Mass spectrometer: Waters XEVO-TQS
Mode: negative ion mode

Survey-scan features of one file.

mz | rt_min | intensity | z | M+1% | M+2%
155.775 | 8.36 | 3.1e7 | - | - | -
744.108 | 8.36 | 2.9e7 | - | - | -
155.518 | 8.36 | 2.9e7 | - | - | -
834.566 | 8.36 | 2.8e7 | - | - | -
744.044 | 8.36 | 2.8e7 | - | - | -
827.908 | 8.36 | 2.7e7 | - | - | -
832.582 | 8.36 | 2.3e7 | - | - | -
155.390 | 8.36 | 2.0e7 | - | - | -
833.926 | 8.36 | 1.9e7 | - | - | -
744.429 | 8.36 | 1.9e7 | - | - | -
767.731 | 8.36 | 1.8e7 | - | - | -
768.371 | 8.36 | 1.7e7 | - | - | -
740.267 | 8.36 | 1.6e7 | - | - | -
714.788 | 8.36 | 1.6e7 | - | - | -
744.621 | 8.36 | 1.5e7 | - | - | -
768.563 | 8.36 | 1.5e7 | - | - | -
847.050 | 8.36 | 1.5e7 | - | - | -
832.774 | 8.36 | 1.5e7 | - | - | -
833.862 | 8.36 | 1.4e7 | - | - | -
770.292 | 8.36 | 1.4e7 | - | - | -
792.762 | 8.39 | 3.1e7 | - | - | -
792.826 | 8.39 | 3.0e7 | - | - | -
832.326 | 8.39 | 3.0e7 | - | - | -
743.916 | 8.39 | 2.8e7 | - | - | -
832.518 | 8.39 | 2.7e7 | - | - | -
832.454 | 8.39 | 2.6e7 | - | - | -
832.646 | 8.39 | 2.5e7 | - | - | -
169.479 | 8.39 | 2.4e7 | - | - | -
744.236 | 8.39 | 2.4e7 | - | - | -
156.159 | 8.39 | 2.4e7 | - | - | -
744.300 | 8.39 | 2.2e7 | - | - | -
793.018 | 8.39 | 2.2e7 | - | - | -
792.890 | 8.39 | 2.2e7 | - | - | -
767.987 | 8.39 | 2.1e7 | - | - | -
767.795 | 8.39 | 2.1e7 | - | - | -
847.242 | 8.39 | 2.0e7 | - | - | -
835.398 | 8.39 | 1.9e7 | - | - | -
714.980 | 8.39 | 1.9e7 | - | - | -
793.339 | 8.39 | 1.8e7 | - | - | -
820.034 | 8.39 | 1.8e7 | - | - | -
832.710 | 8.39 | 1.8e7 | - | - | -
767.923 | 8.39 | 1.7e7 | - | - | -
806.142 | 8.39 | 1.7e7 | - | - | -
848.202 | 8.39 | 1.7e7 | - | - | -
770.228 | 8.39 | 1.6e7 | - | - | -
770.612 | 8.39 | 1.6e7 | - | - | -
805.950 | 8.39 | 1.5e7 | - | - | -
744.493 | 8.39 | 1.4e7 | - | - | -
793.082 | 8.43 | 2.9e7 | - | - | -
793.147 | 8.43 | 2.8e7 | - | - | -
792.955 | 8.43 | 2.5e7 | - | - | -
793.211 | 8.43 | 2.0e7 | - | - | -
848.074 | 8.43 | 1.8e7 | - | - | -
793.275 | 8.43 | 1.8e7 | - | - | -
793.403 | 8.43 | 1.7e7 | - | - | -
848.266 | 8.43 | 1.7e7 | - | - | -
770.420 | 8.43 | 1.4e7 | - | - | -
458.895 | 8.46 | 2.8e7 | - | - | -
459.663 | 8.46 | 2.4e7 | - | - | -
847.370 | 8.50 | 2.1e7 | - | - | -
767.603 | 8.50 | 2.0e7 | - | - | -
714.340 | 8.50 | 2.0e7 | - | - | -
714.468 | 8.53 | 2.5e7 | - | - | -
714.276 | 8.53 | 2.4e7 | - | - | -
714.404 | 8.53 | 2.3e7 | - | - | -
714.148 | 8.53 | 2.3e7 | - | - | -
847.626 | 8.53 | 2.1e7 | - | - | -
714.532 | 8.53 | 2.1e7 | - | - | -
847.690 | 8.53 | 1.9e7 | - | - | -
847.498 | 8.53 | 1.8e7 | - | - | -
714.724 | 8.53 | 1.8e7 | - | - | -
714.084 | 8.53 | 1.8e7 | - | - | -
714.020 | 8.53 | 1.8e7 | - | - | -
792.698 | 8.56 | 3.2e7 | - | - | -
714.596 | 8.56 | 2.3e7 | - | - | -
847.434 | 8.56 | 2.0e7 | - | - | -
714.660 | 8.56 | 1.8e7 | - | - | -
770.548 | 8.56 | 1.2e7 | - | - | -
847.562 | 8.60 | 2.1e7 | - | - | -
847.178 | 8.60 | 1.7e7 | - | - | -
819.330 | 8.63 | 2.3e7 | - | - | -
714.212 | 8.63 | 2.3e7 | - | - | -
820.226 | 8.63 | 2.1e7 | - | - | -
819.970 | 8.63 | 1.8e7 | - | - | -
714.852 | 8.63 | 1.7e7 | - | - | -
763.506 | 8.67 | 2.9e7 | - | - | -
764.018 | 8.67 | 2.9e7 | - | - | -
761.906 | 8.67 | 2.9e7 | - | - | -
763.570 | 8.67 | 2.7e7 | - | - | -
819.394 | 8.67 | 2.5e7 | - | - | -
763.634 | 8.67 | 2.5e7 | - | - | -
819.074 | 8.67 | 2.4e7 | - | - | -
819.202 | 8.67 | 2.4e7 | - | - | -
763.762 | 8.67 | 2.3e7 | - | - | -
763.954 | 8.67 | 2.3e7 | - | - | -
819.138 | 8.67 | 2.3e7 | - | - | -
819.458 | 8.67 | 2.3e7 | - | - | -
763.826 | 8.67 | 2.3e7 | - | - | -
764.338 | 8.67 | 2.2e7 | - | - | -
820.290 | 8.67 | 2.2e7 | - | - | -
764.210 | 8.67 | 2.1e7 | - | - | -
312.721 | 8.67 | 2.1e7 | - | - | -
764.466 | 8.67 | 2.1e7 | - | - | -
819.522 | 8.67 | 2.1e7 | - | - | -
847.306 | 8.67 | 2.0e7 | - | - | -
819.906 | 8.67 | 2.0e7 | - | - | -
763.890 | 8.67 | 1.9e7 | - | - | -
819.842 | 8.67 | 1.9e7 | - | - | -
820.354 | 8.67 | 1.8e7 | - | - | -
820.546 | 8.67 | 1.7e7 | - | - | -
847.946 | 8.67 | 1.6e7 | - | - | -
848.138 | 8.67 | 1.6e7 | - | - | -
212.703 | 8.67 | 1.5e7 | - | - | -
764.082 | 8.70 | 3.0e7 | - | - | -
764.146 | 8.70 | 2.8e7 | - | - | -
763.698 | 8.70 | 2.6e7 | - | - | -
340.126 | 8.70 | 2.4e7 | - | - | -
764.274 | 8.70 | 2.4e7 | - | - | -
340.318 | 8.70 | 2.3e7 | - | - | -
179.212 | 8.70 | 2.0e7 | - | - | -
819.010 | 8.70 | 2.0e7 | - | - | -
820.162 | 8.70 | 2.0e7 | - | - | -
805.822 | 8.70 | 1.9e7 | - | - | -
764.402 | 8.70 | 1.9e7 | - | - | -
819.778 | 8.70 | 1.7e7 | - | - | -
821.122 | 8.70 | 1.6e7 | - | - | -
339.933 | 8.73 | 3.1e7 | - | - | -
326.743 | 8.73 | 3.0e7 | - | - | -
819.266 | 8.73 | 2.2e7 | - | - | -
169.543 | 8.73 | 2.1e7 | - | - | -
61.379 | 8.73 | 2.1e7 | - | - | -
819.586 | 8.73 | 2.0e7 | - | - | -
820.098 | 8.73 | 2.0e7 | - | - | -
819.650 | 8.73 | 2.0e7 | - | - | -
819.714 | 8.73 | 1.9e7 | - | - | -
312.785 | 8.73 | 1.9e7 | - | - | -
213.087 | 8.73 | 1.9e7 | - | - | -
312.913 | 8.73 | 1.7e7 | - | - | -
818.562 | 8.73 | 1.6e7 | - | - | -
213.023 | 8.73 | 1.6e7 | - | - | -
312.465 | 8.77 | 2.8e7 | - | - | -
340.061 | 8.77 | 2.6e7 | - | - | -
818.882 | 8.77 | 1.7e7 | - | - | -
312.849 | 8.77 | 1.7e7 | - | - | -
312.977 | 8.77 | 1.6e7 | - | - | -
212.767 | 8.77 | 1.6e7 | - | - | -
818.306 | 8.80 | 2.2e7 | - | - | -
327.128 | 8.80 | 1.9e7 | - | - | -
818.178 | 8.80 | 1.8e7 | - | - | -
818.946 | 8.80 | 1.8e7 | - | - | -
818.242 | 8.80 | 1.7e7 | - | - | -
847.754 | 8.80 | 1.7e7 | - | - | -
818.434 | 8.80 | 1.7e7 | - | - | -
818.498 | 8.80 | 1.4e7 | - | - | -
849.930 | 8.87 | 2.4e7 | - | - | -
849.995 | 8.90 | 3.0e7 | - | - | -
338.589 | 8.90 | 1.6e7 | - | - | -
296.585 | 8.90 | 1.6e7 | - | - | -
816.321 | 8.94 | 2.1e7 | - | - | -
816.193 | 8.94 | 1.8e7 | - | - | -
817.153 | 8.94 | 1.6e7 | - | - | -
817.217 | 8.94 | 1.4e7 | - | - | -
296.649 | 8.97 | 2.8e7 | - | - | -
816.513 | 8.97 | 2.0e7 | - | - | -
816.449 | 8.97 | 1.8e7 | - | - | -
816.641 | 8.97 | 1.8e7 | - | - | -
816.385 | 8.97 | 1.8e7 | - | - | -
816.577 | 8.97 | 1.7e7 | - | - | -
816.257 | 9.01 | 1.5e7 | - | - | -
816.129 | 9.01 | 1.5e7 | - | - | -
212.639 | 9.01 | 1.4e7 | - | - | -
816.769 | 9.01 | 1.3e7 | - | - | -
817.409 | 9.01 | 1.3e7 | - | - | -
816.961 | 9.01 | 1.1e7 | - | - | -
339.997 | 9.04 | 3.1e7 | - | - | -
297.674 | 9.04 | 2.7e7 | - | - | -
135.410 | 9.04 | 2.7e7 | - | - | -
340.382 | 9.04 | 2.5e7 | - | - | -
312.593 | 9.04 | 2.5e7 | - | - | -
340.510 | 9.04 | 2.4e7 | - | - | -
340.254 | 9.04 | 2.4e7 | - | - | -
327.000 | 9.04 | 2.4e7 | - | - | -
312.657 | 9.04 | 2.3e7 | - | - | -
340.638 | 9.04 | 2.3e7 | - | - | -
340.189 | 9.04 | 2.3e7 | - | - | -
297.738 | 9.04 | 2.3e7 | - | - | -
327.192 | 9.04 | 2.2e7 | - | - | -
340.574 | 9.04 | 2.2e7 | - | - | -
340.446 | 9.04 | 2.1e7 | - | - | -
326.936 | 9.04 | 2.0e7 | - | - | -
340.830 | 9.04 | 1.9e7 | - | - | -
340.702 | 9.04 | 1.9e7 | - | - | -
212.895 | 9.04 | 1.8e7 | - | - | -
313.105 | 9.04 | 1.8e7 | - | - | -
327.256 | 9.04 | 1.8e7 | - | - | -
313.041 | 9.04 | 1.7e7 | - | - | -
340.766 | 9.04 | 1.7e7 | - | - | -
313.169 | 9.04 | 1.6e7 | - | - | -
341.086 | 9.04 | 1.5e7 | - | - | -
817.025 | 9.04 | 1.4e7 | - | - | -
61.315 | 9.04 | 1.4e7 | - | - | -
134.962 | 9.04 | 1.4e7 | - | - | -
816.065 | 9.04 | 1.3e7 | - | - | -
297.994 | 9.04 | 1.3e7 | - | - | -
340.894 | 9.04 | 1.2e7 | - | - | -
816.897 | 9.04 | 1.2e7 | - | - | -
135.218 | 9.04 | 1.2e7 | - | - | -
313.425 | 9.04 | 1.1e7 | - | - | -
817.345 | 9.04 | 1.1e7 | - | - | -
312.273 | 9.07 | 3.2e7 | - | - | -
324.566 | 9.07 | 2.9e7 | - | - | -
312.401 | 9.07 | 2.9e7 | - | - | -
312.529 | 9.07 | 2.8e7 | - | - | -
168.390 | 9.07 | 2.4e7 | - | - | -
326.807 | 9.07 | 2.4e7 | - | - | -
61.379 | 9.07 | 2.2e7 | - | - | -
326.871 | 9.07 | 2.1e7 | - | - | -
327.064 | 9.07 | 1.9e7 | - | - | -
169.543 | 9.07 | 1.9e7 | - | - | -
212.959 | 9.07 | 1.8e7 | - | - | -
327.384 | 9.07 | 1.8e7 | - | - | -
794.107 | 9.07 | 1.7e7 | - | - | -
157.952 | 9.07 | 1.6e7 | - | - | -
155.518 | 9.07 | 1.6e7 | - | - | -
157.504 | 9.07 | 1.6e7 | - | - | -
179.212 | 9.07 | 1.5e7 | - | - | -
212.831 | 9.07 | 1.5e7 | - | - | -
327.512 | 9.07 | 1.4e7 | - | - | -
135.346 | 9.07 | 1.3e7 | - | - | -
816.833 | 9.07 | 1.3e7 | - | - | -
298.122 | 9.07 | 1.2e7 | - | - | -
341.214 | 9.07 | 1.2e7 | - | - | -
310.544 | 9.11 | 2.2e7 | - | - | -
794.683 | 9.11 | 1.9e7 | - | - | -
213.279 | 9.11 | 1.8e7 | - | - | -
794.235 | 9.11 | 1.7e7 | - | - | -
795.323 | 9.11 | 1.7e7 | - | - | -
341.022 | 9.11 | 1.6e7 | - | - | -
794.811 | 9.11 | 1.6e7 | - | - | -
158.080 | 9.11 | 1.6e7 | - | - | -
327.320 | 9.11 | 1.6e7 | - | - | -
794.043 | 9.11 | 1.6e7 | - | - | -
795.451 | 9.11 | 1.6e7 | - | - | -
297.866 | 9.11 | 1.4e7 | - | - | -
135.282 | 9.11 | 1.3e7 | - | - | -
793.915 | 9.11 | 1.1e7 | - | - | -
795.195 | 9.14 | 2.0e7 | - | - | -
795.131 | 9.14 | 1.8e7 | - | - | -
794.875 | 9.14 | 1.7e7 | - | - | -
155.390 | 9.14 | 1.4e7 | - | - | -
796.091 | 9.14 | 1.4e7 | - | - | -
795.515 | 9.14 | 1.3e7 | - | - | -
157.440 | 9.14 | 1.2e7 | - | - | -
157.376 | 9.14 | 1.1e7 | - | - | -
794.171 | 9.18 | 2.0e7 | - | - | -
795.387 | 9.18 | 2.0e7 | - | - | -
794.619 | 9.18 | 1.9e7 | - | - | -
794.555 | 9.18 | 1.9e7 | - | - | -
795.067 | 9.18 | 1.9e7 | - | - | -
155.454 | 9.18 | 1.9e7 | - | - | -
794.491 | 9.18 | 1.8e7 | - | - | -
157.568 | 9.18 | 1.8e7 | - | - | -
794.299 | 9.18 | 1.8e7 | - | - | -
794.363 | 9.18 | 1.7e7 | - | - | -
794.747 | 9.18 | 1.6e7 | - | - | -
158.144 | 9.18 | 1.6e7 | - | - | -
157.888 | 9.18 | 1.6e7 | - | - | -
794.939 | 9.18 | 1.5e7 | - | - | -
793.979 | 9.18 | 1.4e7 | - | - | -
821.250 | 9.18 | 1.3e7 | - | - | -
821.507 | 9.18 | 1.3e7 | - | - | -
832.582 | 9.18 | 1.1e7 | - | - | -
806.526 | 9.21 | 3.1e7 | - | - | -
806.590 | 9.21 | 2.3e7 | - | - | -
803.838 | 9.21 | 2.1e7 | - | - | -
806.718 | 9.21 | 2.1e7 | - | - | -
806.654 | 9.21 | 2.1e7 | - | - | -
794.427 | 9.21 | 2.0e7 | - | - | -
744.172 | 9.21 | 1.9e7 | - | - | -
744.300 | 9.21 | 1.8e7 | - | - | -
744.429 | 9.21 | 1.7e7 | - | - | -
806.846 | 9.21 | 1.5e7 | - | - | -
832.518 | 9.21 | 1.5e7 | - | - | -
769.140 | 9.24 | 3.1e7 | - | - | -
769.204 | 9.24 | 3.0e7 | - | - | -
769.076 | 9.24 | 3.0e7 | - | - | -
769.012 | 9.24 | 2.9e7 | - | - | -
762.546 | 9.24 | 2.8e7 | - | - | -
769.268 | 9.24 | 2.5e7 | - | - | -
769.332 | 9.24 | 2.4e7 | - | - | -
769.396 | 9.24 | 2.3e7 | - | - | -
765.747 | 9.24 | 2.2e7 | - | - | -
792.762 | 9.24 | 2.1e7 | - | - | -
769.524 | 9.24 | 2.0e7 | - | - | -
792.826 | 9.24 | 1.9e7 | - | - | -
741.996 | 9.24 | 1.9e7 | - | - | -
764.146 | 9.24 | 1.9e7 | - | - | -
742.956 | 9.24 | 1.7e7 | - | - | -
743.020 | 9.24 | 1.6e7 | - | - | -
764.018 | 9.24 | 1.6e7 | - | - | -
793.275 | 9.24 | 1.6e7 | - | - | -
762.802 | 9.24 | 1.5e7 | - | - | -
743.980 | 9.24 | 1.5e7 | - | - | -
793.082 | 9.24 | 1.5e7 | - | - | -
793.018 | 9.24 | 1.2e7 | - | - | -
835.718 | 9.28 | 3.1e7 | - | - | -
835.782 | 9.28 | 2.6e7 | - | - | -
833.862 | 9.28 | 2.5e7 | - | - | -
836.103 | 9.28 | 2.5e7 | - | - | -
836.231 | 9.28 | 2.4e7 | - | - | -
835.975 | 9.28 | 2.4e7 | - | - | -
836.039 | 9.28 | 2.3e7 | - | - | -
835.911 | 9.28 | 2.3e7 | - | - | -
835.847 | 9.28 | 2.2e7 | - | - | -
836.359 | 9.28 | 2.2e7 | - | - | -
836.423 | 9.28 | 2.0e7 | - | - | -
836.167 | 9.28 | 2.0e7 | - | - | -
836.295 | 9.28 | 1.7e7 | - | - | -
178.892 | 9.28 | 1.7e7 | - | - | -
833.798 | 9.28 | 1.3e7 | - | - | -
836.615 | 9.28 | 1.3e7 | - | - | -
178.572 | 9.28 | 1.2e7 | - | - | -
178.444 | 9.28 | 8.1e6 | - | - | -
810.623 | 9.31 | 2.0e7 | - | - | -
810.303 | 9.31 | 1.9e7 | - | - | -
810.239 | 9.31 | 1.7e7 | - | - | -
810.431 | 9.31 | 1.4e7 | - | - | -
810.687 | 9.31 | 1.4e7 | - | - | -
810.559 | 9.31 | 1.4e7 | - | - | -
178.700 | 9.31 | 1.3e7 | - | - | -
178.828 | 9.31 | 1.2e7 | - | - | -
179.020 | 9.31 | 1.2e7 | - | - | -
809.983 | 9.31 | 1.2e7 | - | - | -
810.751 | 9.31 | 1.1e7 | - | - | -
180.941 | 9.31 | 1.1e7 | - | - | -
811.008 | 9.31 | 1.1e7 | - | - | -
811.392 | 9.31 | 1.1e7 | - | - | -
811.520 | 9.31 | 1.0e7 | - | - | -
810.880 | 9.31 | 9.9e6 | - | - | -
811.328 | 9.31 | 9.9e6 | - | - | -
811.072 | 9.31 | 9.7e6 | - | - | -
811.584 | 9.31 | 9.1e6 | - | - | -
179.212 | 9.31 | 8.5e6 | - | - | -
810.944 | 9.31 | 8.4e6 | - | - | -
811.456 | 9.31 | 7.9e6 | - | - | -
811.136 | 9.31 | 7.5e6 | - | - | -
180.813 | 9.31 | 7.3e6 | - | - | -
180.685 | 9.31 | 5.9e6 | - | - | -
810.816 | 9.35 | 1.0e7 | - | - | -
224.869 | 9.35 | 7.4e6 | - | - | -
811.648 | 9.35 | 7.4e6 | - | - | -
225.125 | 9.35 | 7.0e6 | - | - | -
224.677 | 9.35 | 6.8e6 | - | - | -
226.790 | 9.35 | 5.2e6 | - | - | -
225.189 | 9.35 | 4.8e6 | - | - | -
224.357 | 9.35 | 4.8e6 | - | - | -
132.401 | 9.38 | 2.7e7 | - | - | -
175.050 | 9.38 | 2.7e7 | - | - | -
174.858 | 9.38 | 2.7e7 | - | - | -
174.730 | 9.38 | 2.6e7 | - | - | -
175.114 | 9.38 | 2.6e7 | - | - | -
134.386 | 9.38 | 2.6e7 | - | - | -
174.986 | 9.38 | 2.5e7 | - | - | -
175.242 | 9.38 | 2.5e7 | - | - | -
175.178 | 9.38 | 2.5e7 | - | - | -
133.233 | 9.38 | 2.4e7 | - | - | -
174.922 | 9.38 | 2.4e7 | - | - | -
134.322 | 9.38 | 2.1e7 | - | - | -
159.553 | 9.38 | 2.1e7 | - | - | -
159.873 | 9.38 | 2.0e7 | - | - | -
137.139 | 9.38 | 2.0e7 | - | - | -
159.809 | 9.38 | 2.0e7 | - | - | -
136.627 | 9.38 | 2.0e7 | - | - | -
133.297 | 9.38 | 2.0e7 | - | - | -
136.755 | 9.38 | 1.9e7 | - | - | -
159.937 | 9.38 | 1.9e7 | - | - | -
159.617 | 9.38 | 1.8e7 | - | - | -
136.691 | 9.38 | 1.8e7 | - | - | -
137.011 | 9.38 | 1.8e7 | - | - | -
136.883 | 9.38 | 1.7e7 | - | - | -
136.563 | 9.38 | 1.7e7 | - | - | -
137.204 | 9.38 | 1.7e7 | - | - | -
137.075 | 9.38 | 1.7e7 | - | - | -
136.819 | 9.38 | 1.7e7 | - | - | -
132.337 | 9.38 | 1.7e7 | - | - | -
136.499 | 9.38 | 1.7e7 | - | - | -
160.065 | 9.38 | 1.6e7 | - | - | -
159.745 | 9.38 | 1.6e7 | - | - | -
160.001 | 9.38 | 1.6e7 | - | - | -
136.947 | 9.38 | 1.6e7 | - | - | -
190.803 | 9.38 | 1.5e7 | - | - | -
190.739 | 9.38 | 1.5e7 | - | - | -
160.193 | 9.38 | 1.4e7 | - | - | -
190.867 | 9.38 | 1.4e7 | - | - | -
147.194 | 9.38 | 1.4e7 | - | - | -
191.123 | 9.38 | 1.3e7 | - | - | -
190.675 | 9.38 | 1.3e7 | - | - | -
159.489 | 9.38 | 1.3e7 | - | - | -
190.995 | 9.38 | 1.2e7 | - | - | -
191.187 | 9.38 | 1.2e7 | - | - | -
